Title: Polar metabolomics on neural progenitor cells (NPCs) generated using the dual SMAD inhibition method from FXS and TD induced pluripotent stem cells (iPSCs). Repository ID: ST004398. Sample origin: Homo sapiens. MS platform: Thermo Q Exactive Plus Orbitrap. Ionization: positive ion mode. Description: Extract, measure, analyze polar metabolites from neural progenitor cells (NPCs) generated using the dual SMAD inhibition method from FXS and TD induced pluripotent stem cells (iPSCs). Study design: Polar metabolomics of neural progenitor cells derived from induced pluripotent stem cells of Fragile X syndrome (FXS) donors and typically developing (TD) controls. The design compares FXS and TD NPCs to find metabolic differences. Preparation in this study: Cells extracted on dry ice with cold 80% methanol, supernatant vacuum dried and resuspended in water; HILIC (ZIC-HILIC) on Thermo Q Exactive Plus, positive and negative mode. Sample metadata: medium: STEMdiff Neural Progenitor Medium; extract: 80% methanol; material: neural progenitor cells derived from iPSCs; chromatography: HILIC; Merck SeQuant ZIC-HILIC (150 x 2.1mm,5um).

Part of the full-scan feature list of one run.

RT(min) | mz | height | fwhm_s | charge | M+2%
0.12 | 86.097 | 3.5e6 | 13 | 1 | -
0.19 | 111.092 | 2.0e6 | 63 | - | -
0.24 | 74.097 | 5.2e6 | 10 | - | -
0.72 | 74.097 | 5.7e6 | 7 | - | -
0.94 | 74.097 | 5.0e6 | 17 | - | -
0.98 | 88.076 | 2.4e6 | 90 | - | -
1.08 | 74.097 | 4.4e6 | 14 | - | -
1.25 | 74.097 | 5.1e6 | 9 | - | -
1.25 | 158.096 | 3.5e6 | 37 | - | -
1.25 | 98.072 | 1.6e6 | 108 | - | -
1.25 | 124.087 | 1.2e6 | 75 | - | -
1.25 | 110.072 | 1.1e6 | 75 | - | -
1.25 | 95.061 | 8.0e5 | 108 | - | -
1.56 | 237.196 | 8.0e5 | 55 | - | -
1.58 | 112.087 | 1.3e6 | 75 | 1 | -
1.63 | 144.982 | 2.3e6 | 20 | 1 | 45
1.65 | 97.076 | 4.0e6 | 39 | 1 | -
1.65 | 101.108 | 8.4e5 | 40 | 1 | -
1.80 | 171.113 | 2.0e6 | 109 | - | -
1.82 | 339.289 | 3.3e6 | 6 | 1 | -
1.82 | 577.519 | 9.3e5 | 7 | 1 | -
1.85 | 627.535 | 1.9e6 | 7 | 1 | -
1.85 | 629.551 | 1.3e6 | 7 | 1 | 11
1.85 | 788.544 | 1.2e6 | 9 | 1 | -
1.85 | 904.590 | 1.0e6 | 7 | 1 | -
1.85 | 814.558 | 8.8e5 | 10 | 1 | -
1.85 | 812.544 | 8.2e5 | 10 | 1 | -
1.85 | 625.519 | 7.9e5 | 7 | 1 | -
1.87 | 790.560 | 1.0e6 | 9 | 1 | 20
1.89 | 766.537 | 2.0e6 | 11 | 1 | -
1.89 | 768.553 | 1.8e6 | 13 | 1 | 26
1.89 | 663.454 | 1.3e6 | 9 | 1 | 11
1.89 | 750.542 | 1.2e6 | 11 | 1 | -
1.89 | 84.508 | 1.1e6 | 17 | - | -
1.89 | 490.425 | 8.1e5 | 10 | 1 | -
1.89 | 724.528 | 8.0e5 | 11 | 1 | -
1.89 | 742.538 | 7.7e5 | 16 | 1 | -
1.89 | 716.522 | 7.7e5 | 13 | 1 | -
1.92 | 744.553 | 1.6e6 | 28 | 1 | -
1.92 | 752.558 | 7.6e5 | 14 | 1 | -
1.94 | 808.585 | 1.9e6 | 16 | 1 | -
1.96 | 784.584 | 6.6e6 | 17 | 1 | -
1.96 | 730.538 | 4.2e6 | 16 | 1 | -
1.96 | 295.190 | 3.7e6 | 9 | 1 | -
1.96 | 782.568 | 2.9e6 | 16 | 1 | -
1.96 | 756.553 | 2.3e6 | 14 | 1 | -
1.96 | 312.217 | 2.2e6 | 9 | 1 | -
1.96 | 277.180 | 7.5e5 | 9 | 1 | -
1.99 | 732.553 | 3.0e7 | 17 | 1 | -
1.99 | 758.569 | 1.9e7 | 18 | 1 | -
1.99 | 393.286 | 6.2e6 | 10 | 1 | 3
1.99 | 704.522 | 3.3e6 | 16 | 1 | -
1.99 | 810.600 | 3.0e6 | 17 | 1 | -
1.99 | 376.259 | 2.9e6 | 10 | 1 | -
1.99 | 81.394 | 1.5e6 | 16 | - | -
1.99 | 84.285 | 9.2e5 | 16 | - | -
2.01 | 760.584 | 4.8e7 | 23 | 1 | -
2.01 | 786.600 | 1.7e7 | 21 | 1 | -
2.01 | 415.211 | 1.3e7 | 10 | 1 | 4
2.01 | 706.538 | 9.7e6 | 18 | 1 | 10
2.01 | 432.238 | 6.0e6 | 10 | 1 | 5
2.01 | 413.253 | 5.1e6 | 11 | 1 | -
2.01 | 311.185 | 5.0e6 | 9 | 1 | -
2.01 | 328.212 | 4.0e6 | 9 | 1 | -
2.01 | 84.509 | 2.4e6 | 20 | - | -
2.01 | 812.615 | 2.1e6 | 20 | 1 | -
2.01 | 460.269 | 1.9e6 | 11 | 1 | -
2.01 | 119.086 | 1.6e6 | 10 | 1 | -
2.01 | 84.620 | 1.1e6 | 21 | - | -
2.01 | 293.175 | 9.8e5 | 10 | 1 | -
2.01 | 356.243 | 9.7e5 | 10 | - | -
2.01 | 678.507 | 9.6e5 | 16 | 1 | 13
2.01 | 87.400 | 7.6e5 | 20 | - | -
2.03 | 387.180 | 3.1e6 | 10 | 1 | -
2.03 | 429.248 | 2.3e6 | 10 | 1 | -
2.03 | 404.206 | 1.6e6 | 10 | 1 | -
2.08 | 746.605 | 1.6e6 | 34 | 1 | -
2.11 | 734.568 | 9.0e6 | 26 | 1 | 11
2.11 | 762.591 | 5.6e6 | 26 | 1 | -
2.11 | 788.613 | 4.0e6 | 34 | 1 | 14
2.11 | 309.227 | 8.7e5 | 9 | - | -
2.11 | 255.159 | 7.7e5 | 7 | - | -
2.13 | 284.207 | 2.4e7 | 9 | 1 | -
2.13 | 103.076 | 4.0e6 | 8 | - | -
2.13 | 703.574 | 2.9e6 | 17 | 1 | 16
2.13 | 531.325 | 2.5e6 | 13 | 2 | -
2.13 | 267.180 | 2.5e6 | 9 | - | -
2.13 | 147.102 | 1.7e6 | 8 | - | -
2.13 | 553.338 | 1.6e6 | 11 | 2 | -
2.13 | 575.351 | 8.9e5 | 11 | 2 | -
2.15 | 240.180 | 7.1e7 | 8 | 1 | 1
2.15 | 223.154 | 1.5e7 | 8 | 1 | -
2.15 | 465.285 | 5.6e6 | 11 | 2 | -
2.15 | 487.298 | 4.7e6 | 13 | 2 | -
2.15 | 509.312 | 3.6e6 | 11 | 2 | -
2.15 | 445.288 | 1.4e6 | 10 | 2 | -
2.15 | 467.301 | 1.4e6 | 8 | 2 | -
2.15 | 912.536 | 1.2e6 | 11 | 1 | -
2.15 | 814.630 | 1.0e6 | 33 | 1 | -
2.15 | 77.213 | 9.1e5 | 6 | - | -
2.15 | 631.057 | 9.1e5 | 16 | - | -
2.15 | 74.767 | 8.4e5 | 6 | - | -
2.15 | 956.562 | 8.4e5 | 10 | 1 | -
2.15 | 84.495 | 8.3e5 | 6 | - | -
2.15 | 79.659 | 7.7e5 | 6 | - | -
2.18 | 586.362 | 7.6e6 | 14 | 3 | -
2.18 | 443.272 | 5.9e6 | 11 | 2 | -
2.18 | 421.259 | 4.8e6 | 11 | 2 | -
2.18 | 615.713 | 3.1e6 | 14 | 3 | -
2.18 | 780.458 | 2.5e6 | 11 | 1 | -
2.18 | 824.484 | 2.4e6 | 11 | 1 | -
2.18 | 868.510 | 2.1e6 | 10 | 1 | -
2.18 | 645.064 | 1.6e6 | 13 | 3 | -
2.18 | 423.275 | 1.5e6 | 11 | 2 | -
2.18 | 401.262 | 1.3e6 | 11 | 2 | -
2.18 | 72.321 | 1.0e6 | 7 | - | -
2.18 | 536.661 | 9.8e5 | 10 | - | -
2.18 | 489.315 | 9.7e5 | 11 | 2 | -
2.18 | 731.605 | 7.5e5 | 21 | 1 | -
2.20 | 542.336 | 1.4e7 | 14 | 3 | -
2.20 | 527.661 | 1.4e7 | 14 | 3 | -
2.20 | 557.011 | 1.1e7 | 14 | 3 | -
2.20 | 498.310 | 1.0e7 | 13 | 3 | -
2.20 | 571.687 | 9.4e6 | 14 | 3 | -
2.20 | 483.635 | 7.5e6 | 11 | 3 | -
2.20 | 826.499 | 7.0e6 | 14 | 2 | -
2.20 | 601.038 | 4.3e6 | 16 | 3 | -
2.20 | 468.959 | 4.2e6 | 10 | 3 | -
2.20 | 399.246 | 2.8e6 | 13 | 2 | -
2.20 | 870.525 | 2.3e6 | 13 | 2 | -
2.20 | 149.023 | 2.2e6 | 7 | - | -
2.20 | 492.634 | 1.9e6 | 8 | - | -
2.20 | 892.539 | 1.3e6 | 13 | 2 | -
2.20 | 587.365 | 1.2e6 | 14 | - | -
2.20 | 454.284 | 1.2e6 | 14 | 3 | -
2.20 | 463.284 | 1.1e6 | 7 | - | -
2.20 | 477.959 | 1.1e6 | 10 | 3 | -
2.20 | 914.551 | 1.0e6 | 10 | 2 | -
2.20 | 377.233 | 9.3e5 | 11 | 2 | -
2.20 | 496.340 | 9.2e5 | 11 | - | -
2.20 | 510.318 | 8.9e5 | 11 | 2 | -
2.20 | 551.336 | 8.6e5 | 13 | 3 | -
2.22 | 672.408 | 4.7e7 | 13 | 2 | -
2.22 | 694.421 | 4.2e7 | 14 | 2 | -
2.22 | 716.434 | 3.8e7 | 13 | 2 | -
2.22 | 738.448 | 3.1e7 | 13 | 2 | -
2.22 | 760.461 | 2.4e7 | 14 | 2 | -
2.22 | 782.473 | 1.6e7 | 14 | 2 | -
2.22 | 512.985 | 1.4e7 | 14 | 3 | -
2.22 | 804.487 | 1.1e7 | 13 | 2 | -
2.22 | 848.513 | 3.9e6 | 13 | 2 | -
2.22 | 736.432 | 2.9e6 | 10 | 1 | -
2.22 | 74.712 | 2.4e6 | 11 | - | -
2.22 | 77.158 | 2.2e6 | 13 | - | -
2.22 | 79.603 | 2.0e6 | 11 | - | -
2.22 | 630.723 | 1.7e6 | 14 | - | -
2.22 | 507.310 | 1.7e6 | 10 | 3 | -
2.22 | 692.406 | 1.7e6 | 11 | 1 | -
2.22 | 74.767 | 1.7e6 | 10 | - | -
2.22 | 77.213 | 1.6e6 | 10 | - | -
2.22 | 82.049 | 1.5e6 | 11 | - | -
2.22 | 72.322 | 1.5e6 | 10 | - | -
2.22 | 79.659 | 1.4e6 | 10 | - | -
2.22 | 641.882 | 1.4e6 | 11 | 2 | -
2.22 | 84.495 | 1.1e6 | 10 | - | -
2.22 | 521.985 | 1.1e6 | 13 | 3 | -
2.22 | 82.105 | 1.1e6 | 11 | - | -
2.22 | 664.395 | 8.0e5 | 14 | - | -
2.22 | 86.941 | 7.9e5 | 10 | - | -
2.25 | 650.395 | 4.6e7 | 14 | 2 | -
2.25 | 628.382 | 3.9e7 | 13 | 2 | -
2.25 | 606.369 | 3.3e7 | 13 | 2 | -
2.25 | 587.031 | 3.0e6 | 14 | - | -
2.25 | 72.266 | 2.4e6 | 13 | - | -
2.25 | 619.868 | 2.0e6 | 10 | 2 | -
2.25 | 648.380 | 1.4e6 | 8 | 1 | -
2.25 | 597.856 | 1.3e6 | 14 | 2 | -
2.25 | 685.907 | 9.6e5 | 11 | 2 | -
2.27 | 584.356 | 2.6e7 | 13 | 2 | -
2.27 | 562.343 | 1.8e7 | 13 | 2 | -
2.27 | 197.117 | 1.7e6 | 8 | - | -
2.27 | 575.842 | 1.1e6 | 13 | 2 | -
2.27 | 536.995 | 8.7e5 | 13 | - | -
2.27 | 707.921 | 8.4e5 | 16 | 2 | -
2.27 | 492.969 | 7.7e5 | 16 | 3 | -
2.29 | 540.330 | 1.4e7 | 13 | 2 | -
2.29 | 518.317 | 8.6e6 | 11 | 2 | -
2.29 | 496.304 | 4.8e6 | 10 | 2 | -
2.29 | 474.291 | 2.4e6 | 11 | 2 | -
2.29 | 663.895 | 1.4e6 | 11 | - | -
2.29 | 553.829 | 1.3e6 | 10 | - | -
2.29 | 226.180 | 1.2e6 | 8 | - | -
2.29 | 531.816 | 9.8e5 | 10 | - | -
2.29 | 244.191 | 8.1e5 | 8 | - | -
2.32 | 209.138 | 5.5e6 | 8 | 1 | -
2.32 | 226.165 | 1.4e6 | 8 | - | -
2.32 | 452.278 | 1.3e6 | 11 | 2 | -
2.37 | 245.136 | 1.8e6 | 10 | - | -
2.37 | 144.982 | 1.5e6 | 6 | - | -
2.39 | 165.112 | 5.7e6 | 7 | 1 | -
2.39 | 182.139 | 1.4e6 | 7 | - | -
2.39 | 344.228 | 7.8e5 | 7 | - | -
2.44 | 299.149 | 3.3e7 | 7 | 1 | 2
2.44 | 135.081 | 2.0e7 | 7 | 1 | -
2.44 | 165.076 | 1.4e7 | 7 | 1 | -
2.44 | 344.207 | 7.6e6 | 7 | 1 | -
2.44 | 107.086 | 4.4e6 | 7 | 1 | -
2.44 | 316.175 | 3.5e6 | 7 | 1 | -
2.44 | 129.055 | 3.0e6 | 7 | - | -
2.44 | 119.086 | 2.3e6 | 7 | 1 | -
2.44 | 147.065 | 2.3e6 | 7 | - | -
2.44 | 91.055 | 1.6e6 | 7 | - | -
2.44 | 83.050 | 9.6e5 | 7 | - | -
2.44 | 325.145 | 9.1e5 | 7 | - | -
2.46 | 321.131 | 1.1e7 | 7 | 1 | -
2.46 | 337.104 | 2.0e6 | 9 | 1 | -
2.46 | 619.272 | 1.4e6 | 6 | 1 | -
2.46 | 239.149 | 1.3e6 | 6 | - | -
2.46 | 239.139 | 1.3e6 | 11 | 1 | -
2.46 | 111.044 | 1.1e6 | 7 | - | -
2.46 | 192.159 | 1.0e6 | 7 | - | -
2.46 | 608.248 | 8.2e5 | 6 | - | -
2.46 | 420.149 | 7.8e5 | 7 | - | -
2.48 | 418.389 | 1.0e6 | 10 | 1 | -
2.51 | 195.123 | 1.1e6 | 16 | - | -
2.55 | 86.097 | 6.0e6 | 14 | - | -
2.55 | 114.092 | 3.0e6 | 13 | 1 | -
2.55 | 245.136 | 1.7e6 | 10 | 1 | -
2.55 | 289.162 | 9.0e5 | 6 | - | -
2.55 | 261.110 | 7.6e5 | 10 | - | -
2.58 | 144.982 | 1.1e6 | 9 | - | -
2.58 | 418.352 | 8.9e5 | 19 | 1 | -
2.63 | 181.026 | 4.5e6 | 11 | 1 | -
2.63 | 198.053 | 1.4e6 | 11 | 1 | -
2.65 | 222.052 | 8.9e5 | 11 | - | -
2.77 | 360.362 | 8.9e6 | 31 | - | -
2.86 | 332.331 | 5.9e7 | 24 | 1 | 3
2.86 | 362.326 | 6.4e6 | 24 | 1 | 3
2.86 | 361.365 | 2.5e6 | 33 | 1 | -
2.86 | 104.107 | 1.7e6 | 6 | - | -
2.89 | 144.982 | 1.2e6 | 6 | - | -
2.91 | 88.076 | 2.1e6 | 9 | - | -
2.93 | 298.097 | 9.6e5 | 20 | - | -
3.01 | 304.300 | 2.9e7 | 26 | 1 | -
3.01 | 88.076 | 2.1e6 | 13 | - | -
3.01 | 192.069 | 1.3e6 | 27 | 1 | -
3.17 | 123.055 | 1.0e7 | 19 | 1 | -
3.20 | 362.290 | 1.0e6 | 24 | 1 | -
3.29 | 144.065 | 1.8e6 | 14 | - | -
3.36 | 148.043 | 1.8e6 | 19 | 1 | 5
3.39 | 178.123 | 1.6e6 | 74 | 1 | -
3.41 | 176.038 | 1.1e6 | 17 | 1 | -
3.43 | 86.097 | 4.5e6 | 33 | - | -
3.43 | 246.170 | 1.7e6 | 24 | 1 | -
3.51 | 88.076 | 2.3e6 | 50 | - | -
3.58 | 144.982 | 1.5e6 | 9 | - | -
3.60 | 171.149 | 6.2e6 | 269 | - | -
3.60 | 306.264 | 4.0e6 | 20 | 1 | 2
3.60 | 97.076 | 3.5e6 | 23 | - | -
3.60 | 158.096 | 2.2e6 | 27 | - | -
3.60 | 104.107 | 1.9e6 | 23 | 1 | -
3.60 | 111.092 | 1.6e6 | 23 | - | -
3.60 | 112.087 | 1.2e6 | 78 | 1 | -
3.62 | 98.072 | 1.2e6 | 111 | - | -
3.65 | 152.071 | 1.8e6 | 7 | 1 | -
3.72 | 170.081 | 2.5e7 | 14 | 1 | -
3.72 | 271.074 | 2.4e6 | 21 | 1 | 5
3.72 | 146.027 | 1.4e6 | 21 | - | -
3.82 | 168.066 | 9.3e5 | 14 | 1 | -
3.89 | 233.157 | 1.7e6 | 23 | - | -
3.96 | 232.154 | 1.4e7 | 26 | - | -
4.03 | 73.077 | 2.7e6 | 9 | - | -
4.03 | 124.087 | 9.4e5 | 58 | - | -
4.03 | 101.108 | 9.2e5 | 9 | - | -
4.08 | 88.076 | 2.1e6 | 20 | - | -
4.17 | 260.071 | 2.7e6 | 27 | 1 | -
4.20 | 664.332 | 1.9e6 | 13 | 1 | 16
4.20 | 73.077 | 1.8e6 | 10 | - | -
4.20 | 222.127 | 1.0e6 | 17 | - | -
4.22 | 443.224 | 1.6e7 | 16 | 1 | 8
4.24 | 222.116 | 1.7e8 | 21 | 1 | 5
4.24 | 907.422 | 3.4e6 | 14 | 1 | 26
4.27 | 686.314 | 3.5e6 | 18 | 1 | 18
4.27 | 465.206 | 3.1e6 | 21 | - | -
4.27 | 140.038 | 2.2e6 | 18 | 1 | -
4.29 | 267.173 | 6.0e6 | 24 | - | -
4.29 | 86.097 | 3.3e6 | 14 | - | -
4.29 | 134.118 | 1.9e6 | 6 | - | -
4.29 | 222.107 | 9.4e5 | 20 | - | -
4.31 | 225.114 | 8.1e5 | 20 | - | -
4.34 | 136.062 | 2.2e6 | 6 | - | -
4.38 | 244.097 | 8.6e6 | 28 | 1 | 4
4.41 | 86.097 | 5.8e6 | 7 | - | -
4.41 | 136.062 | 3.7e6 | 14 | 1 | -
4.41 | 463.208 | 1.4e6 | 13 | 1 | -
4.41 | 90.055 | 1.0e6 | 11 | - | -
4.43 | 220.118 | 2.0e8 | 20 | 1 | -
4.43 | 202.107 | 5.2e6 | 20 | 1 | -
4.43 | 134.118 | 3.5e6 | 14 | 1 | -
4.43 | 184.097 | 1.9e6 | 20 | 1 | -
4.43 | 246.114 | 1.8e6 | 17 | 1 | -
4.43 | 324.091 | 9.8e5 | 21 | 1 | -
4.48 | 245.095 | 1.5e6 | 21 | - | -
4.48 | 220.127 | 9.7e5 | 16 | - | -
4.53 | 242.100 | 1.7e7 | 20 | 1 | 1
4.53 | 258.074 | 1.0e6 | 21 | 1 | -
4.57 | 86.097 | 1.1e7 | 13 | 1 | -
4.57 | 74.097 | 4.0e6 | 17 | - | -
4.60 | 114.066 | 6.8e6 | 14 | 1 | -
4.62 | 90.055 | 1.1e6 | 13 | - | -
4.62 | 86.061 | 8.5e5 | 9 | 1 | -
4.64 | 132.066 | 8.9e5 | 18 | - | -
4.67 | 218.139 | 2.0e6 | 17 | 1 | -
4.69 | 88.076 | 2.3e6 | 24 | - | -
4.72 | 74.097 | 3.6e6 | 16 | - | -
4.74 | 86.060 | 1.1e6 | 7 | - | -
4.79 | 88.076 | 2.9e6 | 4 | - | -
4.79 | 103.055 | 2.1e6 | 7 | - | -
4.79 | 234.077 | 1.2e6 | 53 | - | -
4.81 | 123.055 | 4.0e6 | 84 | - | -
4.81 | 276.196 | 3.2e6 | 189 | - | -
4.81 | 98.072 | 2.0e6 | 56 | - | -
4.81 | 100.112 | 1.5e6 | 48 | - | -
4.81 | 112.087 | 1.1e6 | 40 | - | -
4.81 | 118.065 | 8.8e5 | 14 | 1 | 11
4.81 | 101.071 | 8.0e5 | 6 | - | -
4.83 | 166.086 | 6.0e7 | 14 | 1 | -
4.83 | 120.081 | 3.4e7 | 14 | 1 | -
4.86 | 144.982 | 7.9e6 | 6 | - | -
4.86 | 146.980 | 3.7e6 | 6 | - | -
4.86 | 171.113 | 2.2e6 | 157 | 1 | -
4.86 | 210.050 | 1.1e6 | 16 | 1 | -
4.90 | 88.076 | 4.8e6 | 10 | - | -
4.90 | 86.097 | 4.0e6 | 13 | - | -
5.02 | 88.076 | 1.0e7 | 13 | 1 | -
5.02 | 112.087 | 9.7e5 | 43 | - | -
5.07 | 74.097 | 3.4e6 | 27 | - | -
5.07 | 73.077 | 2.8e6 | 9 | - | -
5.07 | 112.051 | 7.9e5 | 17 | - | -
5.14 | 114.055 | 9.8e5 | 17 | 1 | -
5.17 | 104.071 | 1.3e6 | 181 | - | -
5.26 | 171.113 | 2.2e6 | 34 | - | -
5.26 | 228.098 | 1.2e6 | 16 | 1 | -
5.29 | 132.102 | 4.6e7 | 14 | 1 | -
5.29 | 86.097 | 1.6e7 | 14 | 1 | -
5.29 | 133.105 | 3.1e6 | 14 | 1 | -
5.29 | 144.982 | 1.8e6 | 6 | - | -
5.29 | 146.980 | 7.9e5 | 6 | - | -
5.36 | 88.076 | 2.3e6 | 13 | - | -
5.36 | 241.079 | 1.4e6 | 7 | - | -
5.38 | 110.072 | 4.7e6 | 6 | - | -
5.38 | 283.070 | 8.9e5 | 7 | - | -
5.43 | 219.097 | 9.6e6 | 14 | 1 | -
5.43 | 74.097 | 3.2e6 | 15 | - | -
5.45 | 198.087 | 1.3e8 | 14 | 1 | 1
5.45 | 156.077 | 1.9e6 | 16 | - | -
5.47 | 162.076 | 1.6e6 | 13 | - | -
5.47 | 975.383 | 1.6e6 | 25 | 1 | -
5.47 | 199.084 | 1.6e6 | 11 | - | -
5.47 | 152.082 | 1.3e6 | 18 | - | -
5.47 | 180.077 | 1.2e6 | 14 | - | -
5.47 | 239.147 | 1.2e6 | 20 | - | -
5.50 | 204.123 | 6.5e7 | 14 | 1 | 1
5.50 | 436.186 | 4.1e6 | 13 | 1 | -
5.50 | 239.080 | 1.2e6 | 15 | - | -
5.52 | 110.072 | 6.8e6 | 11 | - | -
5.52 | 239.116 | 5.3e6 | 20 | - | -
5.54 | 239.126 | 1.9e6 | 13 | - | -
5.57 | 86.097 | 1.2e7 | 20 | - | -
5.57 | 450.193 | 1.6e6 | 27 | - | -
5.57 | 237.320 | 1.3e6 | 11 | - | -
5.57 | 240.912 | 1.3e6 | 10 | - | -
5.57 | 312.195 | 1.0e6 | 21 | - | -
5.57 | 297.159 | 8.8e5 | 7 | - | -
5.59 | 239.106 | 1.2e9 | 18 | 1 | 4
5.59 | 477.204 | 2.6e8 | 17 | 1 | 8
5.59 | 715.303 | 9.4e6 | 17 | 1 | 14
5.59 | 370.200 | 7.7e6 | 14 | 1 | 5
5.59 | 240.104 | 6.5e6 | 18 | - | -
5.59 | 99.091 | 1.3e6 | 17 | - | -
5.59 | 152.037 | 8.3e5 | 15 | - | -
5.61 | 953.401 | 2.1e6 | 15 | 1 | 22
5.64 | 239.093 | 8.3e6 | 20 | - | -
5.64 | 239.143 | 2.5e6 | 13 | - | -
5.64 | 88.076 | 2.0e6 | 10 | - | -
5.64 | 239.071 | 1.6e6 | 18 | - | -
5.64 | 239.065 | 1.5e6 | 15 | - | -
5.66 | 118.086 | 1.2e7 | 13 | - | -
5.66 | 284.163 | 9.7e6 | 28 | 1 | 6
5.66 | 239.086 | 1.5e6 | 17 | - | -
5.66 | 131.118 | 1.3e6 | 25 | - | -
5.66 | 240.915 | 1.1e6 | 8 | - | -
5.69 | 237.317 | 1.0e6 | 8 | - | -
5.76 | 388.157 | 2.9e6 | 10 | 1 | -
5.78 | 150.058 | 1.4e7 | 14 | 1 | 4
5.78 | 499.187 | 8.1e6 | 32 | 1 | -
5.78 | 737.285 | 5.6e6 | 27 | 1 | 17
5.78 | 133.032 | 4.4e6 | 13 | 1 | 6
5.78 | 443.196 | 1.4e6 | 13 | 1 | -
5.78 | 104.053 | 1.3e6 | 14 | - | -
